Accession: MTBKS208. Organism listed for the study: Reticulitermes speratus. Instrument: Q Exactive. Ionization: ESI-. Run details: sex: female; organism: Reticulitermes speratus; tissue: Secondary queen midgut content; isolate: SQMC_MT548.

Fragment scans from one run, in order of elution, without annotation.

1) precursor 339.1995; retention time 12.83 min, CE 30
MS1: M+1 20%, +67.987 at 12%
MZ:
85.9428, 87.9230, 90.9319, 94.9558, 102.9472, 103.9185, 124.1218, 146.9372, 148.9417, 183.0112, 190.9272, 192.9312, 224.9633, 270.9289, 274.8942, 339.1988
I:
1, 2, 4, 1, 18, 4, 1, 29, 2, 5, 6, 2, 2, 4, 2, 100

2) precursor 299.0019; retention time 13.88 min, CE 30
MZ:
99.9239, 103.9184, 115.9191, 143.9506, 144.9217, 165.0162, 181.0108, 181.8970, 183.9118, 187.9406, 197.0061, 209.0056, 225.0006, 231.9315, 252.9567, 252.9961, 253.9972, 271.0065
I:
15, 9, 17, 10, 10, 10, 29, 20, 49, 40, 17, 66, 66, 23, 15, 100, 8, 73

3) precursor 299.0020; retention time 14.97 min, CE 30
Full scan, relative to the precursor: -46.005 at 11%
MZ:
99.9242, 103.9185, 115.9189, 136.9082, 144.9220, 165.0155, 181.0103, 181.8961, 183.9128, 187.9416, 194.8231, 197.0056, 209.0058, 218.9223, 225.0009, 231.9326, 252.9961, 271.0063
I:
12, 8, 15, 19, 11, 13, 26, 23, 43, 38, 13, 10, 39, 8, 45, 10, 100, 66

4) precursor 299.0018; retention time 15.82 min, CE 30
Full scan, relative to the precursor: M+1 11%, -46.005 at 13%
MZ:
99.9242, 115.9195, 136.9084, 143.9506, 158.9757, 181.0108, 181.8975, 183.9124, 187.9403, 194.8226, 197.0055, 208.9671, 209.0058, 210.9501, 225.0002, 231.9302, 252.9955, 271.0065
I:
23, 28, 25, 13, 11, 37, 22, 45, 55, 22, 22, 11, 56, 13, 74, 14, 100, 82

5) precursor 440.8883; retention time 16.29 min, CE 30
MZ:
580.4564, 588.0836, 611.5377, 1415.8708, 3401.7148
I:
79, 67, 67, 89, 100

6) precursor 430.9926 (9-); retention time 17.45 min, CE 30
MZ:
294.9467, 616.7762, 757.6247, 1489.5594, 2291.1985, 2550.6548
I:
69, 64, 83, 90, 96, 100

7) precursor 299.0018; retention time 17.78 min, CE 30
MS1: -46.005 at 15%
MZ:
78.9578, 99.9242, 115.9196, 144.9218, 165.0150, 166.9090, 181.0102, 181.8966, 183.9124, 187.9405, 192.1316, 194.8228, 197.0055, 209.0057, 210.9486, 225.0004, 252.9957, 271.0067
I:
10, 16, 11, 19, 13, 11, 26, 17, 52, 28, 8, 17, 14, 59, 11, 64, 100, 70

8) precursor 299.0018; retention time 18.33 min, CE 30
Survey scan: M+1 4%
MZ:
99.9240, 103.9183, 115.9196, 136.9082, 144.9212, 165.0159, 181.0104, 181.8966, 183.9118, 187.9408, 197.0046, 208.8372, 209.0054, 225.0005, 231.9307, 252.9964, 271.0063, 292.0612
I:
15, 11, 16, 29, 11, 13, 24, 21, 35, 27, 16, 9, 39, 55, 11, 100, 63, 10

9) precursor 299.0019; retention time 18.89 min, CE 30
MZ:
99.9239, 115.9191, 136.9081, 144.9224, 181.0105, 181.8964, 183.9120, 187.9413, 194.8223, 197.0057, 208.8394, 209.0068, 225.0001, 230.9631, 231.9318, 252.9957, 271.0067, 297.2480
I:
16, 15, 30, 9, 20, 19, 39, 39, 15, 12, 12, 40, 44, 8, 18, 100, 74, 8

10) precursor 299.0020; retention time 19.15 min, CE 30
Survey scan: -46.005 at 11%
MZ:
92.9188, 99.9243, 115.9190, 136.9081, 164.8492, 166.9098, 181.0108, 181.8963, 183.9122, 187.9409, 197.0054, 209.0054, 210.9492, 225.0008, 231.9312, 252.9963, 271.0066
I:
7, 17, 17, 28, 7, 8, 14, 14, 34, 26, 7, 39, 7, 56, 10, 100, 64

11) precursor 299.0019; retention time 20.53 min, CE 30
MZ:
99.9242, 103.9186, 115.9190, 136.9079, 165.0156, 181.0106, 181.8963, 183.9121, 187.9405, 194.8229, 197.0060, 208.8389, 209.0055, 210.9488, 225.0004, 252.9963, 253.9583, 271.0060
I:
13, 9, 16, 17, 19, 27, 21, 45, 29, 12, 14, 13, 62, 10, 53, 100, 8, 60

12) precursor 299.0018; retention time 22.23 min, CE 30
MZ:
99.9243, 115.9191, 136.9083, 165.0158, 181.0105, 181.8966, 182.0102, 183.9120, 187.9409, 194.8222, 197.0061, 209.0054, 210.9492, 225.0002, 231.9305, 252.9964, 271.0061, 289.7798
I:
22, 25, 17, 12, 32, 16, 12, 53, 43, 13, 23, 63, 13, 48, 14, 100, 75, 10
